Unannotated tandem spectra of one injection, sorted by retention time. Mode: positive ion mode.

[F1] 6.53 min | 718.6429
strong (>30%): 226.953
medium (5-30%): 198.954 200.955 216.921 226.996 232.902 242.924 256.962 260.927 270.976 278.968 280.906 284.945 284.963 285.020 285.919 396.827 396.900 440.844 462.969 472.937 475.028 475.916 575.361 602.933 614.159 648.866 716.970

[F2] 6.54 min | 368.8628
strong (>30%): 232.907 245.117 298.954
medium (5-30%): 204.921 217.102 218.944 226.955 230.990 242.988 245.131 245.146 255.127 255.900 271.961 282.212 286.982 298.855 302.987 307.029 324.833 327.935 329.142 342.983 349.342 350.006 352.235 366.148 367.280

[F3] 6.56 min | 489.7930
strong (>30%): 216.924 226.950 242.942 374.909
medium (5-30%): 228.965 253.945 268.943 288.946 291.112 322.962 331.912 338.965 363.978 374.864 380.830 390.952 392.815 392.883 402.943 430.934 432.873 439.046 441.063 444.982 447.270 447.704 453.781 487.324

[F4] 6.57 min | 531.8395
strong (>30%): 226.952 326.899
medium (5-30%): 198.958 200.954 200.974 204.952 221.005 226.897 252.160 262.919 273.149 284.983 288.921 298.886 300.957 304.962 318.790 322.959 327.018 327.830 329.213 330.224 334.932 336.796 362.917 384.914 404.792 489.798

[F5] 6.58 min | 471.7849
strong (>30%): 200.956 226.953 288.918 294.916 469.334
medium (5-30%): 201.957 204.915 224.884 230.901 232.908 239.143 250.890 255.203 286.106 294.885 311.689 355.902 365.809 367.004 381.042 385.931 387.970 388.981 394.428 398.210 413.253 423.183 453.325

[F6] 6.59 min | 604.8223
strong (>30%): 226.952
medium (5-30%): 198.955 226.969 280.969 294.932 294.937 300.920 331.927 340.949 354.891 361.028 362.929 368.950 408.914 409.016 409.874 426.784 426.825 430.919 444.987 473.941 474.844 476.913 536.842 536.869 538.884 555.968 558.973

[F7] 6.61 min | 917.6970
strong (>30%): 226.951 637.479
medium (5-30%): 198.960 204.954 216.922 242.926 262.225 288.927 319.226 336.928 362.929 420.888 430.925 454.858 472.900 529.897 593.014 596.029 598.492 599.510 621.481 638.495 686.805 772.660 851.815 873.778 879.719 879.743

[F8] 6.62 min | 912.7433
strong (>30%): 226.952 261.216 597.485 877.726
medium (5-30%): 216.919 226.997 242.914 242.927 243.207 261.244 263.238 278.890 294.941 301.215 317.243 337.276 338.270 408.886 438.212 523.454 598.498 599.493 877.787 878.734 879.745 879.767 880.723 880.812

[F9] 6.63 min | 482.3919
strong (>30%): 283.177
medium (5-30%): 198.966 200.953 204.987 211.130 226.949 228.919 232.890 245.954 255.232 272.959 283.210 283.229 286.839 294.977 297.153 306.838 350.871 367.878 370.882 370.900 402.941 413.916 426.952 445.504 451.980 452.048 455.978

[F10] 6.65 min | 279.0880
strong (>30%): 201.045 219.057
medium (5-30%): 194.987 195.922 197.008 202.011 202.049 202.989 203.026 203.943 203.996 205.022 206.023 213.076 219.100 219.149 220.060 222.117 232.911 233.135 233.170 238.050 245.170 263.235 277.250
weak (<5%): 204.996 205.970 268.261

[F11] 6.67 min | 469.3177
strong (>30%): 200.954 226.957 283.173
medium (5-30%): 194.936 204.961 216.924 216.955 220.930 227.957 227.975 245.117 246.944 253.231 262.919 264.913 272.954 284.176 288.922 306.897 322.976 329.167 331.930 354.828 355.902 388.920 398.839 459.299 467.195

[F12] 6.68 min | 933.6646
strong (>30%): 226.951
medium (5-30%): 226.973 239.960 242.928 256.961 294.943 329.245 336.931 413.322 482.840 615.798 642.934 805.315 867.727 933.658
weak (<5%): 238.989 246.949 293.001 352.203 396.904 405.957 457.901 466.821 477.845 690.790 824.340 843.926 871.699
